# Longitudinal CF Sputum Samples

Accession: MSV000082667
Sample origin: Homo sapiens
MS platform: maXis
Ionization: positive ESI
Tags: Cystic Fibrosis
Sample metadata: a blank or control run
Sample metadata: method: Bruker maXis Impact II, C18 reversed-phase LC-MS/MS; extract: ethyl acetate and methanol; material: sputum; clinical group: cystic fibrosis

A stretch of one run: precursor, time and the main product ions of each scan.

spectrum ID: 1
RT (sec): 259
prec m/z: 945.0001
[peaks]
173.079 : 241; 216.099 : 244; 478.680 : 298; 578.821 : 230; 632.976 : 223;
634.456 : 298; 637.266 : 223; 649.381 : 259; 653.759 : 404; 664.919 : 287;
677.281 : 248; 708.667 : 294; 712.139 : 298; 734.373 : 298; 746.968 : 273;
752.473 : 393; 774.752 : 305; 789.220 : 280; 857.461 : 252; 944.993 : 999

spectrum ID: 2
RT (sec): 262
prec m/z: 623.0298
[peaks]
166.916 : 220; 168.844 : 267; 179.102 : 256; 184.078 : 267; 194.879 : 346;
209.104 : 252; 243.940 : 296; 262.904 : 238; 277.118 : 325; 284.938 : 227;
343.877 : 249; 347.167 : 386; 406.496 : 224; 417.199 : 245; 424.798 : 415;
437.944 : 267; 448.844 : 256; 452.891 : 216; 453.053 : 238; 456.996 : 205;
468.771 : 242; 477.980 : 498; 492.817 : 227; 501.034 : 231; 514.814 : 242;
523.053 : 238; 529.078 : 296; 540.018 : 205; 540.980 : 224; 541.023 : 220;
542.953 : 509; 623.034 : 999

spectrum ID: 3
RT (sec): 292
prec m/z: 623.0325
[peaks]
167.020 : 272; 184.967 : 178; 215.920 : 242; 237.020 : 202; 290.004 : 184;
298.870 : 205; 319.212 : 184; 330.804 : 386; 368.952 : 190; 380.220 : 219;
399.902 : 327; 444.159 : 202; 455.079 : 330; 475.987 : 181; 477.983 : 409;
531.876 : 190; 540.004 : 178; 559.019 : 216; 623.033 : 999

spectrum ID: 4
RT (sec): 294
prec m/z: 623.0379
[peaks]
216.887 : 339; 245.070 : 276; 278.871 : 372; 324.771 : 383; 338.912 : 387;
344.204 : 236; 352.963 : 287; 363.200 : 357; 387.690 : 243; 391.970 : 210;
410.252 : 306; 442.206 : 214; 452.726 : 217; 460.800 : 240; 488.002 : 221;
497.136 : 251; 522.963 : 236; 533.163 : 229; 540.000 : 881; 553.061 : 240;
558.010 : 512; 590.659 : 210; 618.939 : 276; 620.676 : 232; 623.038 : 999

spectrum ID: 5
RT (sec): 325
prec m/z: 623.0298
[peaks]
150.051 : 466; 158.908 : 332; 159.096 : 466; 231.084 : 296; 242.903 : 300;
268.927 : 461; 271.920 : 273; 296.812 : 322; 334.888 : 287; 367.879 : 354;
373.148 : 403; 383.053 : 296; 394.979 : 309; 410.893 : 322; 452.885 : 381;
456.001 : 430; 463.056 : 332; 474.134 : 273; 477.996 : 605; 495.018 : 264;
501.153 : 363; 520.440 : 318; 523.079 : 264; 540.006 : 967; 555.265 : 385;
619.569 : 417; 623.029 : 999

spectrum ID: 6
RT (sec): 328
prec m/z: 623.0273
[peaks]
217.077 : 264; 245.159 : 339; 267.935 : 230; 289.094 : 187; 291.932 : 208;
302.788 : 205; 322.856 : 215; 334.945 : 205; 359.045 : 193; 363.969 : 190;
365.906 : 184; 372.930 : 324; 391.211 : 240; 393.961 : 180; 404.867 : 180;
413.975 : 221; 415.959 : 215; 420.909 : 187; 424.290 : 324; 459.225 : 267;
478.009 : 295; 478.082 : 202; 478.961 : 190; 495.993 : 255; 502.163 : 208;
540.003 : 775; 546.003 : 180; 551.029 : 180; 560.036 : 218; 566.881 : 202;
568.987 : 199; 602.280 : 218; 623.034 : 999

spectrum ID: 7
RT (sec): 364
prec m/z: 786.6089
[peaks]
124.997 : 50; 157.051 : 54; 181.085 : 41; 184.071 : 529; 184.107 : 46;
227.097 : 54; 238.069 : 54; 251.103 : 45; 265.244 : 46; 279.111 : 59;
302.197 : 42; 314.270 : 45; 327.104 : 44; 337.270 : 45; 339.276 : 42;
341.304 : 67; 342.782 : 56; 352.276 : 64; 444.670 : 45; 446.899 : 39;
488.755 : 51; 498.279 : 56; 514.288 : 45; 577.538 : 59; 601.494 : 69;
601.527 : 159; 602.507 : 60; 603.531 : 130; 604.529 : 54; 605.180 : 50;
605.547 : 999; 605.716 : 54; 606.550 : 190; 706.901 : 42; 734.004 : 46;
786.608 : 63

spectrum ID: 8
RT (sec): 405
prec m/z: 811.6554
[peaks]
81.089 : 87; 143.005 : 70; 172.031 : 83; 184.072 : 999; 207.999 : 573;
208.998 : 86; 264.260 : 52; 274.090 : 43; 289.255 : 54; 361.295 : 62;
394.931 : 44; 444.197 : 68; 476.202 : 55; 477.794 : 79; 479.195 : 62;
493.855 : 48; 549.269 : 62; 586.713 : 48; 605.560 : 56; 606.550 : 68;
607.582 : 62; 608.580 : 59; 626.510 : 74; 627.523 : 78; 627.572 : 95;
628.537 : 91; 629.546 : 73; 645.651 : 91; 669.617 : 47; 671.657 : 57;
693.354 : 69; 741.868 : 43; 749.497 : 85; 751.520 : 47; 765.990 : 65;
792.985 : 50

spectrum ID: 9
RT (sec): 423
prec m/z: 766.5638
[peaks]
115.036 : 65; 135.007 : 84; 144.060 : 63; 162.985 : 83; 184.072 : 999;
185.078 : 72; 186.076 : 108; 195.008 : 111; 260.077 : 61; 266.253 : 100;
293.159 : 71; 310.313 : 61; 345.216 : 83; 369.184 : 63; 396.338 : 56;
437.135 : 76; 505.334 : 65; 546.992 : 67; 558.816 : 95; 577.521 : 422;
577.664 : 54; 578.525 : 263; 579.524 : 94; 581.445 : 59; 613.023 : 81;
623.454 : 59; 625.509 : 64; 625.558 : 60; 627.543 : 105; 642.170 : 57;
660.029 : 65; 665.489 : 70; 709.499 : 232; 710.524 : 61; 725.554 : 60;
763.614 : 59

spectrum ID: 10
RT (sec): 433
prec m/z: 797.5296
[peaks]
80.949 : 65; 104.108 : 74; 138.055 : 73; 146.982 : 59; 171.115 : 64;
184.072 : 999; 184.119 : 91; 185.076 : 61; 189.048 : 80; 195.002 : 470;
249.254 : 66; 279.965 : 65; 338.261 : 65; 371.304 : 62; 459.237 : 100;
518.219 : 71; 519.290 : 61; 529.217 : 58; 546.233 : 86; 601.519 : 74;
603.531 : 175; 604.535 : 95; 605.538 : 134; 608.565 : 80; 625.512 : 76;
626.525 : 58; 627.527 : 88; 653.537 : 80; 655.565 : 230; 656.562 : 201;
735.545 : 68; 758.454 : 62; 793.490 : 69; 794.625 : 76; 795.515 : 65;
797.525 : 234

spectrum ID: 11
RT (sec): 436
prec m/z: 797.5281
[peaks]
97.097 : 40; 109.101 : 70; 111.117 : 42; 139.144 : 40; 169.104 : 60;
184.072 : 999; 195.002 : 304; 207.996 : 52; 211.098 : 53; 254.003 : 54;
313.283 : 40; 338.275 : 47; 358.304 : 55; 361.269 : 43; 421.243 : 40;
459.246 : 113; 603.527 : 92; 604.536 : 80; 606.554 : 59; 607.547 : 54;
615.569 : 40; 617.238 : 38; 626.508 : 42; 644.513 : 39; 655.562 : 173;
656.572 : 38; 657.564 : 61; 657.633 : 41; 659.648 : 49; 681.856 : 40;
737.547 : 42; 742.562 : 62; 794.563 : 51; 795.561 : 53; 795.604 : 40;
797.530 : 137

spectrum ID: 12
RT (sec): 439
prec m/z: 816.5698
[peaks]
138.055 : 48; 139.073 : 48; 184.071 : 999; 185.076 : 183; 196.119 : 49;
205.090 : 58; 207.995 : 259; 251.203 : 63; 256.077 : 81; 289.122 : 44;
313.286 : 46; 339.213 : 59; 341.307 : 49; 347.217 : 47; 366.137 : 73;
435.236 : 45; 444.260 : 45; 475.209 : 85; 605.558 : 52; 606.564 : 84;
610.586 : 45; 627.528 : 101; 628.524 : 96; 629.540 : 108; 630.566 : 46;
631.562 : 113; 631.610 : 74; 632.557 : 52; 633.582 : 99; 655.551 : 44;
697.495 : 52; 728.569 : 56; 774.536 : 62; 776.034 : 44; 813.496 : 59;
813.561 : 56

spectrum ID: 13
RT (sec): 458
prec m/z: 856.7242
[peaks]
177.161 : 78; 184.075 : 999; 185.073 : 115; 283.018 : 152; 321.179 : 36;
389.219 : 39; 389.316 : 47; 459.247 : 32; 467.275 : 36; 472.190 : 42;
476.290 : 41; 483.996 : 33; 577.514 : 51; 578.534 : 113; 677.643 : 32;
709.493 : 35; 716.624 : 32; 771.456 : 37; 793.466 : 32; 852.684 : 64;
854.688 : 91; 854.768 : 34; 856.719 : 46

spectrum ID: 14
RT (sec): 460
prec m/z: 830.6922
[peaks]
109.100 : 65; 184.074 : 999; 224.969 : 73; 304.992 : 50; 323.875 : 74;
433.225 : 55; 468.209 : 83; 476.378 : 56; 479.195 : 61; 515.294 : 50;
561.511 : 68; 645.470 : 59; 648.494 : 65; 650.596 : 65; 650.653 : 57;
666.443 : 47; 695.496 : 69; 736.467 : 73; 741.472 : 247; 747.521 : 76;
752.439 : 55; 763.567 : 56; 768.614 : 68; 769.584 : 47; 772.525 : 72;
774.576 : 79; 828.709 : 54; 828.951 : 48

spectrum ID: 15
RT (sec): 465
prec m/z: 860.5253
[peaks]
133.100 : 48; 140.066 : 48; 149.134 : 49; 155.002 : 55; 163.151 : 60;
184.073 : 397; 185.078 : 85; 247.242 : 65; 263.242 : 84; 265.247 : 60;
280.931 : 54; 283.020 : 133; 284.021 : 77; 319.266 : 61; 339.276 : 47;
341.141 : 59; 361.282 : 55; 443.304 : 72; 601.513 : 177; 603.534 : 999;
603.765 : 71; 604.538 : 75; 605.547 : 210; 606.534 : 64; 628.537 : 72;
684.512 : 71; 709.500 : 65; 716.860 : 74; 750.701 : 47; 769.478 : 47;
769.586 : 55; 773.496 : 55; 784.578 : 52; 800.544 : 54; 834.346 : 63;
836.579 : 48

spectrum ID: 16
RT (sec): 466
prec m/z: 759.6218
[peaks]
184.072 : 999; 185.071 : 35; 313.270 : 24; 339.291 : 60; 352.283 : 20;
575.508 : 38; 577.527 : 35; 613.547 : 27; 614.553 : 35; 615.559 : 78;
619.602 : 24; 734.399 : 23; 739.526 : 22; 756.595 : 21; 757.546 : 27

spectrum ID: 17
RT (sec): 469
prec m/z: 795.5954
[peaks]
111.118 : 46; 112.120 : 59; 124.995 : 58; 135.115 : 46; 146.998 : 51;
167.035 : 45; 176.993 : 100; 184.074 : 999; 185.073 : 139; 195.003 : 419;
208.004 : 45; 219.171 : 48; 265.245 : 62; 266.263 : 45; 267.263 : 78;
339.289 : 118; 340.294 : 78; 341.305 : 57; 459.252 : 69; 461.296 : 46;
590.558 : 69; 603.533 : 175; 604.541 : 64; 605.544 : 140; 606.558 : 466;
607.556 : 421; 608.559 : 148; 608.651 : 56; 625.522 : 84; 626.614 : 47;
654.545 : 85; 655.565 : 234; 656.557 : 126; 735.524 : 62; 736.522 : 51;
793.497 : 127

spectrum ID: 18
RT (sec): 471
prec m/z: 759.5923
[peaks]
105.072 : 21; 111.044 : 24; 184.072 : 999; 185.074 : 115; 186.070 : 21;
221.013 : 25; 274.111 : 33; 337.274 : 53; 338.277 : 26; 339.290 : 48;
341.313 : 28; 357.183 : 21; 392.312 : 22; 418.293 : 22; 497.353 : 25;
571.309 : 21; 575.501 : 64; 577.519 : 33; 614.556 : 29; 615.566 : 33;
616.571 : 29; 617.581 : 26; 663.951 : 20; 756.558 : 56

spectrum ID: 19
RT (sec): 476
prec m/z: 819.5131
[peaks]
138.055 : 89; 146.978 : 49; 157.083 : 53; 184.072 : 999; 184.101 : 121;
185.075 : 91; 194.998 : 67; 239.948 : 61; 253.141 : 48; 265.264 : 81;
267.270 : 73; 279.112 : 46; 293.287 : 45; 307.296 : 54; 366.144 : 57;
376.379 : 83; 379.294 : 49; 383.193 : 47; 408.159 : 45; 450.245 : 66;
518.212 : 56; 578.547 : 49; 628.417 : 49; 631.565 : 105; 633.577 : 188;
633.622 : 89; 634.582 : 61; 635.543 : 56; 636.620 : 48; 647.322 : 54;
695.553 : 57; 757.496 : 64; 760.525 : 45; 788.610 : 46; 812.450 : 62;
819.503 : 244

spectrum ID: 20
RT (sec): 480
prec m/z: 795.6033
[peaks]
109.098 : 41; 135.113 : 23; 184.072 : 999; 184.133 : 35; 185.075 : 81;
189.113 : 21; 195.002 : 287; 195.100 : 26; 265.253 : 42; 267.269 : 37;
268.272 : 24; 285.184 : 25; 339.286 : 51; 344.307 : 29; 459.254 : 29;
505.360 : 22; 536.407 : 23; 570.077 : 23; 591.579 : 39; 603.526 : 63;
604.538 : 31; 605.545 : 76; 606.551 : 348; 607.554 : 135; 608.566 : 36;
626.509 : 26; 627.457 : 31; 627.540 : 23; 652.378 : 24; 655.567 : 143;
656.571 : 27; 657.590 : 25; 735.533 : 62; 737.531 : 33; 751.340 : 21;
793.494 : 48

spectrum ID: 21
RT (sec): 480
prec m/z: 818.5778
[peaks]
123.115 : 33; 124.036 : 48; 126.050 : 47; 136.119 : 46; 138.059 : 90;
167.029 : 38; 184.073 : 999; 185.077 : 198; 186.075 : 37; 195.001 : 71;
197.045 : 44; 204.087 : 96; 205.085 : 42; 252.264 : 42; 264.274 : 47;
265.276 : 42; 266.262 : 48; 274.091 : 37; 344.319 : 40; 345.274 : 46;
363.291 : 33; 386.192 : 43; 408.247 : 35; 408.392 : 47; 629.534 : 44;
630.602 : 38; 631.562 : 119; 632.189 : 59; 632.576 : 73; 633.580 : 150;
634.577 : 88; 647.528 : 44; 675.412 : 34; 745.602 : 44; 761.561 : 40;
815.638 : 39

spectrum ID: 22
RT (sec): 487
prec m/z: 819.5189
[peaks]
127.060 : 83; 146.979 : 155; 155.141 : 64; 164.993 : 84; 184.073 : 999;
185.076 : 129; 198.972 : 143; 207.991 : 97; 210.079 : 63; 227.190 : 69;
274.090 : 141; 337.289 : 79; 352.297 : 68; 366.136 : 111; 368.377 : 80;
463.208 : 68; 470.192 : 66; 475.207 : 91; 497.297 : 71; 613.615 : 61;
619.538 : 63; 627.532 : 118; 629.550 : 67; 631.559 : 372; 632.578 : 97;
633.586 : 126; 635.599 : 79; 637.504 : 65; 686.950 : 69; 760.505 : 89;
762.550 : 83; 781.415 : 64; 815.649 : 110; 816.549 : 99; 816.690 : 68;
819.507 : 183

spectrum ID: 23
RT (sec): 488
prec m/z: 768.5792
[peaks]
184.072 : 999; 185.076 : 40; 195.002 : 153; 264.275 : 22; 339.278 : 26;
361.273 : 29; 563.534 : 46; 577.516 : 166; 578.525 : 63; 579.525 : 26;
580.535 : 20; 585.522 : 24; 603.531 : 29; 616.351 : 21; 627.525 : 35;
629.549 : 29; 631.564 : 29; 709.505 : 106; 710.513 : 28; 768.580 : 58

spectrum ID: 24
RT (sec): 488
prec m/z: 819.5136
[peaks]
95.087 : 80; 119.085 : 56; 138.051 : 58; 173.126 : 48; 184.073 : 999;
184.100 : 85; 184.133 : 56; 185.078 : 141; 186.072 : 93; 204.087 : 43;
229.149 : 47; 265.271 : 66; 318.198 : 43; 334.172 : 36; 335.137 : 39;
341.297 : 39; 352.295 : 40; 401.197 : 51; 424.278 : 53; 463.215 : 38;
500.240 : 38; 603.532 : 44; 605.546 : 44; 625.507 : 74; 631.566 : 165;
632.567 : 40; 632.616 : 36; 633.509 : 75; 633.580 : 162; 634.606 : 98;
635.592 : 37; 638.562 : 41; 651.745 : 45; 816.599 : 51; 816.698 : 52;
819.509 : 51

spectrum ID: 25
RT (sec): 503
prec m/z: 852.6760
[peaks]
133.973 : 37; 184.073 : 999; 185.078 : 119; 198.970 : 25; 204.085 : 33;
222.009 : 28; 237.112 : 30; 307.308 : 29; 313.274 : 32; 321.204 : 35;
362.267 : 32; 399.292 : 24; 478.338 : 35; 549.479 : 28; 562.424 : 40;
577.518 : 92; 588.551 : 23; 614.548 : 30; 648.656 : 24; 661.004 : 22;
688.902 : 29; 723.512 : 24; 732.263 : 28; 756.540 : 26; 782.565 : 45;
789.551 : 22; 793.496 : 70; 794.608 : 37; 797.620 : 29; 799.625 : 24;
808.003 : 109; 849.645 : 37; 852.675 : 128

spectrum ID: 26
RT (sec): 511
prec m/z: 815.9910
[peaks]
184.073 : 999; 185.075 : 112; 186.074 : 58; 204.085 : 28; 207.997 : 87;
274.094 : 80; 275.092 : 31; 282.298 : 38; 292.103 : 40; 339.289 : 95;
366.136 : 64; 453.878 : 26; 476.410 : 29; 552.505 : 26; 607.542 : 27;
625.542 : 39; 627.531 : 68; 628.527 : 35; 629.553 : 72; 630.560 : 33;
630.614 : 54; 631.565 : 140; 632.568 : 41; 632.959 : 28; 635.495 : 28;
672.640 : 56; 673.647 : 60; 759.530 : 34; 800.980 : 27; 811.660 : 26;
812.543 : 168; 812.611 : 112; 812.671 : 116; 813.537 : 102; 813.622 : 79;
813.677 : 58

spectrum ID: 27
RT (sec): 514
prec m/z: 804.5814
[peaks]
95.091 : 46; 117.066 : 51; 119.087 : 45; 139.085 : 45; 164.010 : 80;
164.987 : 51; 184.072 : 999; 185.077 : 144; 205.208 : 83; 229.192 : 45;
339.291 : 42; 349.365 : 41; 361.266 : 136; 363.294 : 89; 366.271 : 57;
381.030 : 47; 381.172 : 46; 383.263 : 46; 385.179 : 49; 385.272 : 46;
389.303 : 153; 478.319 : 46; 540.296 : 57; 544.209 : 52; 603.532 : 135;
605.553 : 106; 606.552 : 72; 619.530 : 90; 620.449 : 58; 620.533 : 49;
749.514 : 59; 759.566 : 51; 760.532 : 51; 764.664 : 42; 801.538 : 51;
802.563 : 77

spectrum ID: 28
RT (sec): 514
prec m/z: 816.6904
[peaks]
95.085 : 33; 125.020 : 24; 138.055 : 50; 168.062 : 33; 184.073 : 999;
185.075 : 133; 186.078 : 66; 198.974 : 28; 204.082 : 30; 207.998 : 120;
209.004 : 24; 214.068 : 20; 264.268 : 45; 276.270 : 21; 341.291 : 35;
354.299 : 21; 366.140 : 26; 606.570 : 31; 627.535 : 26; 628.557 : 32;
629.547 : 40; 631.572 : 22; 632.566 : 37; 633.509 : 21; 633.578 : 38;
634.587 : 49; 673.635 : 32; 756.541 : 37; 813.521 : 29; 814.628 : 57

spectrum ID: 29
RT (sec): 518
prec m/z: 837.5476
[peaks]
98.985 : 104; 121.099 : 76; 147.119 : 63; 171.119 : 83; 175.138 : 67;
181.084 : 54; 184.073 : 999; 185.076 : 55; 203.184 : 66; 218.940 : 60;
222.227 : 57; 238.084 : 76; 339.293 : 93; 362.280 : 76; 385.276 : 70;
478.336 : 62; 523.302 : 66; 545.411 : 58; 575.490 : 85; 577.521 : 454;
578.521 : 190; 650.512 : 55; 651.534 : 187; 651.607 : 66; 652.528 : 135;
653.555 : 211; 654.540 : 76; 655.563 : 66; 656.553 : 65; 778.559 : 73;
782.570 : 71; 784.572 : 57; 834.517 : 86; 834.627 : 55; 835.528 : 96;
836.024 : 64

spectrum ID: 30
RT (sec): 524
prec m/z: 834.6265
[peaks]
119.089 : 62; 123.078 : 73; 155.010 : 55; 184.072 : 999; 185.070 : 50;
208.013 : 62; 239.252 : 87; 361.267 : 112; 363.289 : 73; 363.320 : 48;
364.214 : 58; 387.292 : 66; 464.350 : 72; 474.363 : 56; 547.281 : 54;
562.303 : 71; 577.516 : 233; 578.506 : 109; 631.557 : 75; 651.533 : 337;
652.542 : 49; 680.388 : 52; 709.516 : 58; 734.564 : 66; 747.475 : 66;
748.477 : 90; 760.577 : 49; 768.587 : 47; 773.511 : 87; 775.585 : 60;
776.575 : 52; 777.555 : 56; 815.596 : 54; 830.688 : 54; 832.627 : 50;
834.638 : 78

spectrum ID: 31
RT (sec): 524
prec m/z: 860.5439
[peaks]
151.112 : 69; 151.147 : 82; 176.987 : 45; 184.072 : 999; 185.076 : 216;
238.082 : 39; 283.028 : 50; 293.320 : 65; 295.140 : 46; 305.167 : 37;
317.248 : 47; 327.253 : 40; 339.285 : 50; 341.300 : 72; 386.268 : 41;
477.336 : 54; 514.235 : 39; 521.182 : 37; 599.495 : 50; 601.524 : 111;
602.515 : 38; 603.538 : 433; 604.539 : 97; 605.538 : 153; 624.858 : 44;
652.533 : 42; 677.549 : 74; 683.570 : 46; 757.539 : 42; 782.585 : 39;
804.557 : 50; 810.608 : 46; 857.004 : 38; 857.508 : 46; 857.711 : 41;
858.729 : 57

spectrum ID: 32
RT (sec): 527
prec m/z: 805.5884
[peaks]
111.114 : 60; 133.085 : 62; 147.116 : 67; 175.128 : 45; 180.035 : 47;
184.072 : 999; 185.079 : 102; 198.054 : 54; 203.180 : 98; 221.230 : 45;
245.225 : 54; 259.991 : 66; 337.278 : 59; 339.288 : 80; 341.297 : 63;
361.270 : 98; 361.354 : 60; 362.274 : 46; 363.997 : 52; 386.280 : 78;
386.715 : 73; 389.316 : 125; 507.190 : 46; 577.505 : 48; 603.532 : 142;
604.550 : 55; 605.555 : 140; 606.555 : 58; 620.559 : 78; 623.556 : 50;
625.520 : 92; 665.581 : 46; 666.596 : 48; 667.602 : 67; 748.583 : 62;
749.509 : 98

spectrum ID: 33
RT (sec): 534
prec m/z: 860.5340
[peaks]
85.065 : 66; 104.108 : 62; 168.105 : 71; 184.072 : 999; 184.147 : 59;
185.075 : 153; 186.072 : 48; 240.939 : 49; 262.049 : 76; 265.045 : 84;
283.016 : 153; 286.021 : 81; 305.978 : 143; 382.261 : 51; 389.278 : 75;
536.243 : 82; 564.271 : 71; 577.512 : 51; 578.245 : 51; 578.557 : 51;
600.524 : 55; 603.535 : 325; 603.605 : 52; 604.530 : 61; 627.551 : 55;
652.543 : 51; 679.576 : 49; 692.590 : 54; 723.498 : 54; 734.552 : 73;
746.596 : 48; 800.568 : 76; 856.467 : 84; 856.701 : 111; 857.482 : 65;
857.706 : 106

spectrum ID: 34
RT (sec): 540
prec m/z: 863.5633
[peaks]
120.965 : 90; 184.070 : 380; 207.993 : 55; 261.038 : 69; 265.247 : 52;
267.268 : 75; 283.012 : 75; 283.996 : 66; 285.990 : 75; 321.283 : 89;
339.295 : 82; 365.305 : 61; 367.186 : 73; 427.051 : 62; 430.233 : 73;
492.374 : 88; 601.518 : 179; 603.541 : 999; 603.616 : 84; 604.533 : 152;
605.553 : 403; 606.553 : 136; 607.545 : 51; 656.544 : 55; 679.568 : 51;
681.576 : 51; 723.670 : 83; 746.497 : 69; 749.564 : 68; 760.548 : 71;
783.378 : 52; 800.101 : 98; 803.587 : 56; 808.594 : 100; 820.698 : 91;
860.530 : 70

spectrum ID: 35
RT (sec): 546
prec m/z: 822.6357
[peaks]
86.096 : 36; 95.084 : 28; 106.050 : 31; 123.117 : 29; 137.132 : 23;
146.985 : 31; 184.074 : 999; 185.076 : 87; 186.077 : 28; 194.996 : 23;
262.049 : 21; 339.288 : 31; 352.281 : 25; 361.271 : 25; 385.320 : 24;
478.337 : 29; 506.149 : 24; 510.382 : 22; 603.569 : 26; 615.577 : 35;
616.572 : 39; 635.522 : 22; 637.548 : 34; 680.573 : 26; 682.577 : 26;
756.558 : 35; 757.508 : 27; 761.541 : 183; 762.556 : 63; 763.543 : 56;
806.464 : 25; 819.498 : 37; 819.616 : 41; 820.520 : 45; 820.620 : 292;
822.636 : 138

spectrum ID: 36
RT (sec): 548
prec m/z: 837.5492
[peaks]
118.084 : 63; 137.131 : 56; 146.978 : 114; 184.074 : 999; 186.070 : 59;
191.139 : 63; 267.267 : 62; 341.295 : 67; 363.290 : 88; 387.281 : 83;
499.170 : 61; 522.248 : 67; 575.503 : 62; 577.515 : 165; 578.511 : 94;
603.538 : 70; 630.552 : 70; 651.528 : 302; 652.544 : 138; 653.549 : 80;
654.543 : 86; 654.610 : 78; 655.582 : 83; 694.537 : 67; 697.482 : 105;
748.543 : 74; 751.526 : 56; 775.548 : 58; 777.544 : 77; 778.622 : 56;
782.555 : 93; 783.581 : 65; 833.676 : 128; 834.647 : 58; 835.514 : 59;
835.596 : 108

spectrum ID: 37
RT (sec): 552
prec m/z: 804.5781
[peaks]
62.918 : 69; 81.071 : 107; 121.065 : 85; 137.146 : 95; 146.983 : 77;
164.007 : 206; 184.072 : 999; 185.079 : 109; 186.075 : 77; 206.055 : 85;
284.263 : 70; 354.346 : 75; 385.274 : 96; 389.311 : 106; 417.348 : 73;
446.351 : 159; 478.335 : 78; 561.372 : 79; 564.230 : 81; 603.524 : 130;
605.550 : 164; 618.506 : 93; 619.538 : 107; 619.575 : 88; 660.598 : 67;
663.560 : 75; 708.711 : 70; 749.522 : 91; 750.495 : 100; 772.658 : 72;
800.552 : 91; 800.652 : 320; 801.653 : 224; 802.587 : 275; 802.655 : 148;
804.585 : 148

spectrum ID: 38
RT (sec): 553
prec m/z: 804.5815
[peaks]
184.074 : 999; 185.094 : 60; 204.196 : 100; 271.231 : 51; 321.286 : 89;
329.321 : 51; 339.301 : 55; 361.299 : 51; 418.312 : 83; 419.322 : 117;
434.234 : 49; 446.335 : 80; 491.351 : 71; 502.382 : 50; 512.311 : 58;
562.207 : 49; 603.530 : 83; 605.544 : 119; 606.558 : 67; 619.542 : 139;
620.537 : 98; 624.506 : 63; 625.521 : 58; 665.591 : 140; 735.562 : 66;
748.608 : 69; 749.523 : 60; 757.548 : 51; 760.571 : 67; 800.556 : 70;
800.642 : 379; 801.543 : 75; 801.660 : 142; 802.574 : 143; 802.665 : 433;
804.587 : 95

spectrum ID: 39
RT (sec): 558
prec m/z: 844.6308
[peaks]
104.107 : 68; 115.075 : 53; 146.985 : 69; 184.074 : 999; 185.083 : 68;
206.051 : 72; 279.023 : 72; 312.314 : 53; 448.056 : 46; 487.398 : 41;
492.474 : 71; 545.241 : 48; 562.257 : 50; 565.209 : 46; 577.514 : 88;
600.239 : 51; 638.544 : 47; 654.329 : 43; 655.567 : 67; 657.593 : 61;
659.597 : 90; 660.596 : 56; 661.650 : 56; 685.472 : 46; 746.492 : 109;
783.588 : 56; 784.588 : 43; 785.560 : 52; 787.559 : 45; 788.572 : 72;
828.405 : 65; 842.641 : 47

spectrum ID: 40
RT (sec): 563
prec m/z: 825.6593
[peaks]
184.073 : 999; 185.078 : 101; 478.324 : 24; 682.579 : 21; 756.545 : 43;
762.534 : 32; 765.577 : 20; 821.624 : 43; 822.648 : 36; 823.631 : 21;
825.664 : 23
